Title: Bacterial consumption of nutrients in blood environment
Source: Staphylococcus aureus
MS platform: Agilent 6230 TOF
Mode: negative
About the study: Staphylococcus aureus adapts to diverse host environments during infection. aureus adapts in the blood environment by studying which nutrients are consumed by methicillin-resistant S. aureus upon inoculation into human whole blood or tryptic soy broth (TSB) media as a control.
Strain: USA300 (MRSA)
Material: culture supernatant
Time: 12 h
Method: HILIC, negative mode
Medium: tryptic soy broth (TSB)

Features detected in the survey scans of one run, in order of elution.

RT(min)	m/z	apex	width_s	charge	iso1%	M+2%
11.18	335.061	1.8e4	65	1	19	-
11.18	162.838	1.1e4	55	-	-	-
11.18	499.010	6.7e3	99	-	-	-
11.18	238.984	6.0e3	29	-	-	-
11.20	342.163	4.3e4	6	1	17	-
11.20	264.147	4.3e4	6	-	-	-
11.20	466.268	8.1e3	4	-	-	-
11.20	291.166	6.2e3	5	-	-	-
11.21	172.940	2.7e4	27	-	-	-
11.21	266.144	1.3e4	6	-	-	-
11.23	744.339	6.2e3	6	-	-	-
11.26	293.101	2.7e4	8	-	-	-
11.26	245.124	1.1e4	5	-	-	-
11.26	397.081	1.0e4	4	-	-	-
11.26	281.102	8.5e3	4	-	-	-
11.26	463.197	8.1e3	6	-	-	-
11.26	351.086	6.9e3	8	-	-	-
11.26	319.067	6.2e3	6	-	-	-
11.30	290.110	2.4e4	5	-	-	-
11.30	316.114	1.6e4	8	-	-	-
11.30	371.123	1.4e4	8	-	-	-
11.30	352.092	1.3e4	6	-	-	-
11.30	228.116	1.1e4	4	-	-	-
11.30	335.153	9.3e3	8	-	-	-
11.30	1044.484	5.9e3	6	-	-	-
11.31	257.124	1.7e4	8	-	-	-
11.31	353.102	1.5e4	6	-	-	-
11.31	337.107	1.0e4	5	-	-	-
11.31	415.127	9.9e3	6	-	-	-
11.31	431.120	9.3e3	7	-	-	-
11.31	260.124	8.1e3	7	-	-	-
11.31	554.222	6.2e3	6	-	-	-
11.33	283.104	3.9e4	7	1	17	-
11.33	375.151	2.7e4	5	-	-	-
11.33	501.246	1.5e4	5	-	-	-
11.33	695.299	1.4e4	3	1	43	-
11.33	212.020	7.5e3	10	-	-	-
11.33	800.498	6.6e3	3	-	-	-
11.33	430.217	5.4e3	7	-	-	-
11.35	629.308	3.7e4	4	1	41	-
11.35	373.208	2.5e4	5	-	-	-
11.35	505.243	2.4e4	5	-	-	-
11.35	396.187	2.0e4	5	-	-	-
11.35	566.275	1.5e4	4	-	-	-
11.35	590.335	9.0e3	5	-	-	-
11.35	359.192	6.8e3	6	-	-	-
11.35	430.225	6.5e3	7	-	-	-
11.35	704.336	6.1e3	4	-	-	-
11.35	407.236	6.1e3	8	-	-	-
11.36	453.210	4.0e4	5	1	30	12
11.36	591.282	1.7e4	5	1	38	-
11.36	705.373	1.3e4	5	-	-	-
11.36	338.096	1.1e4	4	-	-	-
11.36	535.297	1.0e4	3	-	-	-
11.36	788.462	6.1e3	4	-	-	-
11.36	398.185	5.5e3	4	-	-	-
11.36	253.986	5.4e3	8	-	-	-
11.38	684.383	2.4e4	5	1	41	-
11.38	485.226	2.2e4	4	-	-	-
11.38	380.229	2.2e4	4	-	-	-
11.38	350.155	2.2e4	9	-	-	-
11.38	553.370	1.9e4	4	-	-	-
11.38	471.241	1.6e4	5	-	-	-
11.38	224.102	1.6e4	4	-	-	-
11.38	301.129	1.5e4	8	-	-	-
11.38	526.332	1.4e4	5	-	-	-
11.38	720.356	1.1e4	7	-	-	-
11.38	894.465	8.1e3	7	1	51	-
11.38	633.362	7.8e3	5	-	-	-
11.38	424.230	7.4e3	6	-	-	-
11.38	210.083	6.7e3	10	-	-	-
11.38	693.370	6.0e3	4	-	-	-
11.38	1021.546	5.5e3	12	-	-	-
11.40	746.355	3.2e4	8	1	39	18
11.40	1096.668	2.5e4	5	1	60	-
11.40	748.444	2.1e4	5	-	-	-
11.40	922.555	1.9e4	5	1	55	-
11.40	920.465	1.7e4	6	1	51	-
11.40	357.249	1.3e4	11	-	-	-
11.40	812.432	1.2e4	7	1	47	-
11.40	698.376	9.7e3	8	1	48	-
11.40	642.326	9.0e3	5	-	-	-
11.40	458.295	8.0e3	6	-	-	-
11.40	768.338	7.8e3	9	-	-	-
11.40	710.318	7.3e3	4	-	-	-
11.40	751.386	6.7e3	5	1	65	-
11.40	1094.579	6.3e3	4	-	-	-
11.40	942.448	6.0e3	6	1	59	-
11.40	632.295	5.7e3	6	-	-	-
11.40	872.487	5.6e3	6	-	-	-
11.41	502.284	3.7e4	7	-	-	-
11.41	676.392	2.9e4	6	1	35	-
11.41	770.426	1.0e4	5	1	58	-
11.41	546.248	7.3e3	9	-	-	-
11.43	695.438	4.4e4	8	1	34	-
11.43	520.288	3.9e4	6	-	-	-
11.43	366.213	3.7e4	7	1	22	-
11.43	331.113	3.6e4	9	1	22	-
11.43	640.401	1.3e4	6	1	44	-
11.43	414.144	8.8e3	10	-	-	-
11.43	447.230	6.8e3	7	-	-	-
11.43	753.398	6.6e3	8	1	51	-
11.43	869.544	5.6e3	5	-	-	-
11.45	290.036	3.9e4	8	-	-	-
11.45	219.109	2.0e4	9	-	-	-
11.45	675.384	1.8e4	9	-	-	-
11.45	222.049	1.7e4	12	-	-	-
11.45	731.414	1.6e4	8	1	38	40
11.45	717.418	1.2e4	7	1	36	-
11.45	544.304	7.9e3	5	-	-	-
11.45	317.144	6.7e3	4	-	-	-
11.45	584.325	6.0e3	6	-	-	-
11.45	239.037	5.5e3	9	-	-	-
11.45	891.529	5.3e3	6	-	-	-
11.46	383.191	4.3e4	10	1	18	34
11.46	369.197	4.1e4	8	-	-	-
11.46	543.309	2.4e4	8	-	-	-
11.46	401.090	2.0e4	8	-	-	-
11.46	585.314	1.4e4	10	-	-	-
11.46	579.288	1.2e4	9	1	31	-
11.46	437.186	1.2e4	7	-	-	-
11.46	565.295	1.2e4	8	-	-	-
11.46	619.300	8.2e3	8	-	-	-
11.46	718.306	6.1e3	5	-	-	-
11.46	739.399	6.0e3	8	-	-	-
11.46	271.071	5.8e3	12	-	-	-
11.48	285.101	2.9e4	5	-	-	-
11.48	411.201	2.1e4	12	1	24	-
11.48	414.259	1.8e4	5	-	-	-
11.48	211.077	1.5e4	10	-	-	-
11.48	405.174	1.2e4	8	-	-	-
11.48	432.291	1.0e4	4	-	-	-
11.48	231.062	9.2e3	11	-	-	-
11.48	302.145	7.5e3	5	-	-	-
11.48	462.220	7.3e3	5	-	-	-
11.48	445.189	6.2e3	11	-	-	-
11.48	780.514	5.3e3	4	-	-	-
11.50	338.182	4.5e4	7	1	25	-
11.50	368.192	3.1e4	8	-	-	-
11.50	645.370	2.5e4	5	-	-	-
11.50	394.157	2.3e4	7	-	-	-
11.50	661.366	2.0e4	7	-	-	-
11.50	131.081	1.8e4	5	-	-	-
11.50	610.388	9.0e3	5	-	-	-
11.50	470.259	7.1e3	9	-	-	-
11.50	245.057	7.0e3	7	-	-	-
11.50	247.128	6.8e3	5	-	-	-
11.50	447.180	6.0e3	5	-	-	-
11.50	589.311	5.7e3	16	-	-	-
11.51	429.196	4.4e4	6	-	-	-
11.51	444.247	4.3e4	4	-	-	-
11.51	352.197	4.2e4	5	-	-	-
11.51	688.371	3.8e4	4	1	41	-
11.51	669.343	3.6e4	4	1	37	-
11.51	283.104	3.1e4	4	-	-	-
11.51	454.300	2.7e4	6	1	32	-
11.51	473.223	2.6e4	5	-	-	-
11.51	496.274	2.2e4	4	-	-	-
11.51	517.370	2.0e4	4	-	-	-
11.51	503.353	2.0e4	4	-	-	-
11.51	515.314	1.9e4	6	-	-	-
11.51	443.209	1.6e4	7	-	-	-
11.51	296.154	1.6e4	3	-	-	-
11.51	455.224	1.5e4	6	-	-	-
11.51	519.297	1.3e4	6	-	-	-
11.51	711.409	1.1e4	5	-	-	-
11.51	1055.605	1.1e4	5	1	54	-
11.51	474.235	1.0e4	9	-	-	-
11.51	516.228	1.0e4	4	-	-	-
11.51	562.272	8.6e3	5	-	-	-
11.51	457.224	8.6e3	5	-	-	-
11.51	362.142	8.3e3	3	-	-	-
11.51	439.212	8.2e3	8	-	-	-
11.51	453.221	8.1e3	10	-	-	-
11.51	409.212	8.0e3	8	-	-	-
11.51	494.268	7.4e3	8	-	-	-
11.51	652.338	7.1e3	6	-	-	-
11.51	469.226	6.6e3	11	-	-	-
11.51	608.305	6.4e3	5	-	-	-
11.51	587.321	6.1e3	8	-	-	-
11.51	533.303	5.4e3	4	-	-	-
11.51	298.151	5.1e3	5	-	-	-
11.53	329.218	4.1e4	7	1	18	-
11.53	617.313	4.0e4	5	1	44	22
11.53	644.341	3.4e4	6	-	-	-
11.53	642.293	3.3e4	12	1	43	-
11.53	339.091	3.1e4	5	-	-	-
11.53	343.233	2.7e4	5	-	-	-
11.53	425.213	2.4e4	7	-	-	-
11.53	463.264	2.3e4	6	-	-	-
11.53	656.381	2.0e4	6	-	-	-
11.53	501.296	1.6e4	6	-	-	-
11.53	389.215	1.5e4	7	-	-	-
11.53	463.195	1.5e4	7	-	-	-
11.53	657.386	1.4e4	6	-	-	-
11.53	607.293	1.3e4	6	-	-	-
11.53	379.208	1.3e4	6	-	-	-
11.53	525.335	1.2e4	6	-	-	-
11.53	510.262	1.1e4	7	-	-	-
11.53	583.313	1.0e4	10	-	-	-
11.53	553.296	8.8e3	10	-	-	-
11.53	512.238	8.6e3	10	-	-	-
11.53	491.261	8.1e3	6	-	-	-
11.53	626.381	8.1e3	5	-	-	-
11.53	590.381	7.5e3	4	-	-	-
11.53	745.390	6.6e3	12	-	-	-
11.53	263.073	6.6e3	6	-	-	-
11.53	564.304	6.3e3	8	-	-	-
11.53	757.423	5.8e3	9	-	-	-
11.53	732.397	5.3e3	6	-	-	-
11.55	459.206	2.5e4	8	-	-	-
11.55	713.402	2.3e4	6	-	-	-
11.55	558.322	1.8e4	12	-	-	-
11.55	612.370	1.7e4	6	-	-	-
11.55	159.979	9.7e3	6	-	-	-
11.55	160.976	9.4e3	5	-	-	-
11.55	673.376	7.3e3	7	-	-	-
11.55	590.307	6.7e3	7	-	-	-
11.55	987.499	6.5e3	10	-	-	-
11.56	280.142	4.4e4	7	-	-	-
11.56	340.160	3.5e4	7	-	-	-
11.56	327.065	1.9e4	6	1	24	-
11.56	571.299	1.9e4	6	-	-	-
11.56	312.153	1.8e4	5	-	-	-
11.56	482.251	1.7e4	5	-	-	-
11.56	282.137	1.5e4	5	-	-	-
11.56	504.246	1.3e4	9	-	-	-
11.56	578.281	1.1e4	4	-	-	-
11.56	767.447	7.9e3	5	-	-	-
11.56	302.127	7.0e3	4	-	-	-
11.56	375.064	6.9e3	25	-	-	-
11.56	576.285	6.8e3	16	-	-	-
11.56	351.080	6.3e3	7	-	-	-
11.56	111.876	5.9e3	7	-	-	-
11.58	432.185	4.4e4	9	-	-	-
11.58	400.176	3.5e4	9	1	24	37
11.58	459.276	2.8e4	4	-	-	-
11.58	624.280	2.1e4	6	1	37	-
11.58	602.300	1.9e4	5	1	36	-
11.58	416.247	1.7e4	12	1	36	-
11.58	729.401	1.4e4	6	1	59	-
11.58	631.355	1.3e4	7	-	-	-
11.58	427.177	1.2e4	7	-	-	-
11.58	582.357	9.6e3	12	-	-	-
11.58	676.319	8.4e3	6	-	-	-
11.58	389.038	6.3e3	4	-	-	-
11.58	395.053	5.8e3	7	-	-	-
11.60	174.955	3.5e4	9	-	-	-
11.60	532.285	2.3e4	5	1	41	-
11.60	426.270	2.2e4	8	1	37	-
11.60	84.008	1.8e4	29	-	-	-
11.60	616.322	9.4e3	7	-	-	-
11.60	665.339	9.1e3	7	-	-	-
11.60	672.354	8.7e3	7	1	62	-
11.60	937.523	6.6e3	4	-	-	-
11.60	697.416	5.7e3	8	-	-	-
11.60	434.195	5.5e3	6	-	-	-
11.61	310.150	4.2e4	7	1	16	-
11.61	614.333	3.5e4	10	-	-	-
11.61	367.176	3.4e4	8	-	-	-
11.61	203.055	3.0e4	8	-	-	-
11.61	275.055	1.9e4	8	-	-	-
11.61	810.452	1.9e4	10	1	47	-
11.61	442.263	1.4e4	10	-	-	-
11.61	449.175	1.2e4	8	-	-	-
11.61	277.186	1.1e4	7	-	-	-
11.61	242.942	1.0e4	8	-	-	-
11.61	357.140	1.0e4	12	-	-	-
11.61	297.111	9.1e3	4	-	-	-
11.61	403.167	6.7e3	4	-	-	-
11.61	476.246	5.9e3	9	-	-	-
11.63	313.184	4.5e4	8	1	18	-
11.63	497.172	4.0e4	12	1	23	15
11.63	523.265	4.0e4	9	1	26	35
11.63	213.084	2.7e4	12	-	-	-
11.63	230.075	2.7e4	8	-	-	-
11.63	351.179	2.4e4	16	-	-	-
11.63	397.185	1.9e4	6	-	-	-
11.63	753.434	1.7e4	7	1	48	-
11.63	658.361	1.7e4	13	1	50	-
11.63	615.328	1.4e4	13	-	-	-
11.63	343.043	1.3e4	7	-	-	-
11.63	628.349	1.2e4	11	1	54	37
11.63	486.243	1.0e4	11	-	-	-
11.63	260.134	1.0e4	5	-	-	-
11.63	205.054	9.2e3	9	-	-	-
11.63	441.197	9.1e3	7	-	-	-
11.63	475.239	8.9e3	11	-	-	-
11.63	605.251	8.8e3	4	-	-	-
11.63	647.310	8.1e3	16	-	-	-
11.63	353.173	7.9e3	6	-	-	-
11.63	715.376	7.5e3	10	-	-	-
11.63	505.280	7.1e3	9	-	-	-
11.63	456.277	7.0e3	6	-	-	-
11.63	511.135	6.8e3	4	-	-	-
11.63	648.326	5.5e3	11	-	-	-
11.63	483.250	5.4e3	8	-	-	-
11.63	514.268	5.3e3	13	-	-	-
11.65	322.068	4.1e4	14	-	-	-
11.65	421.222	3.5e4	6	-	-	-
11.65	372.223	2.8e4	11	-	-	-
11.65	521.283	2.1e4	13	-	-	-
11.65	119.946	1.6e4	12	-	-	-
11.65	661.285	1.5e4	5	-	-	-
11.65	636.405	8.5e3	16	-	-	-
11.65	243.091	7.2e3	10	-	-	-
11.65	136.987	6.5e3	8	-	-	-
11.65	497.302	6.4e3	11	-	-	-
11.65	121.943	6.1e3	11	-	-	-
11.65	725.388	5.6e3	7	-	-	-
11.65	754.335	5.3e3	4	-	-	-
11.66	832.423	2.9e4	8	1	44	22
11.66	415.181	1.9e4	12	-	-	-
11.66	477.254	1.4e4	10	-	-	-
11.66	347.158	1.4e4	13	-	-	-
11.66	201.122	1.2e4	12	-	-	-
11.66	129.975	1.1e4	12	-	-	-
11.66	474.241	1.0e4	7	-	-	-
11.66	539.278	9.4e3	9	-	-	-
11.66	491.268	8.8e3	5	-	-	-
11.66	443.262	8.6e3	14	-	-	-
11.66	280.961	7.8e3	18	-	-	-
11.66	596.374	5.9e3	7	-	-	-
11.66	278.965	5.8e3	18	-	-	-
11.66	694.325	5.7e3	6	-	-	-
11.66	565.241	5.6e3	8	-	-	-
11.66	86.988	5.6e3	10	-	-	-
11.68	337.163	3.6e4	12	-	-	-
11.68	422.216	2.6e4	10	1	26	-
11.68	386.239	2.3e4	11	-	-	-
11.68	507.264	2.2e4	9	-	-	-
11.68	293.138	2.1e4	10	-	-	-
11.68	517.283	2.0e4	10	1	37	-
11.68	402.231	1.8e4	13	1	30	-
11.68	683.405	1.7e4	10	-	-	-
11.68	586.354	1.6e4	8	1	31	-
11.68	339.160	1.6e4	5	-	-	-
11.68	365.109	1.4e4	18	-	-	-
11.68	575.293	1.4e4	6	-	-	-
11.68	296.133	1.4e4	8	-	-	-
11.68	522.273	1.3e4	14	-	-	-
11.68	245.024	1.1e4	12	-	-	-
11.68	492.260	1.1e4	8	-	-	-
11.68	468.221	9.6e3	11	-	-	-
11.68	618.329	9.5e3	12	-	-	-
11.68	566.289	8.3e3	7	-	-	-
11.68	496.250	8.3e3	10	-	-	-
11.68	362.131	8.2e3	15	-	-	-
11.68	218.961	8.2e3	11	-	-	-
11.68	552.277	7.7e3	16	-	-	-
11.68	469.218	7.7e3	8	-	-	-
11.68	700.331	6.9e3	6	-	-	-
11.68	192.035	6.9e3	15	-	-	-
11.68	553.277	6.8e3	5	-	-	-
11.68	516.251	6.5e3	6	-	-	-
11.68	567.265	6.4e3	4	-	-	-
11.68	690.309	5.5e3	10	-	-	-
11.68	536.263	5.4e3	4	-	-	-
11.68	540.273	5.4e3	18	-	-	-
11.68	653.379	5.3e3	4	-	-	-
11.70	190.038	1.9e4	15	-	-	-
11.70	598.351	7.8e3	15	-	-	-
11.70	348.168	6.8e3	6	-	-	-
11.70	423.147	6.3e3	8	-	-	-
11.71	543.296	3.3e4	10	1	48	-
11.71	438.209	1.8e4	17	-	-	-
11.71	654.364	1.7e4	22	1	44	-
11.71	348.109	1.6e4	10	-	-	-
11.71	312.129	1.6e4	11	-	-	-
11.71	473.267	1.3e4	14	-	-	-
11.71	554.300	1.3e4	5	-	-	-
11.71	457.276	1.2e4	11	-	-	-
11.71	506.229	1.2e4	6	-	-	-
11.71	1156.633	9.5e3	12	1	68	-
11.71	459.243	9.1e3	11	-	-	-
11.71	460.228	8.9e3	6	-	-	-
11.71	341.216	8.5e3	10	-	-	-
11.71	535.246	8.3e3	15	-	-	-
11.71	630.330	7.6e3	8	-	-	-
11.71	350.103	7.5e3	20	-	-	-
11.71	440.208	7.4e3	20	-	-	-
11.71	279.068	7.4e3	20	-	-	-
11.71	329.117	7.3e3	6	-	-	-
11.71	316.947	6.4e3	11	-	-	-
11.71	306.918	5.8e3	12	-	-	-
11.71	439.204	5.6e3	5	-	-	-
11.71	610.309	5.5e3	12	-	-	-
11.73	526.250	4.4e4	13	-	-	-
11.73	261.075	3.9e4	13	1	14	35
11.73	417.165	2.3e4	8	-	-	-
11.73	1134.651	1.9e4	19	1	64	28
11.73	361.147	1.7e4	7	-	-	-
11.73	314.132	1.6e4	9	-	-	-
11.73	382.186	1.5e4	6	-	-	-
11.73	463.203	1.4e4	8	-	-	-
11.73	508.258	1.3e4	11	-	-	-
11.73	472.238	1.1e4	6	-	-	-
11.73	356.156	1.0e4	12	-	-	-
11.73	419.164	8.6e3	7	-	-	-
11.73	456.269	8.4e3	5	-	-	-
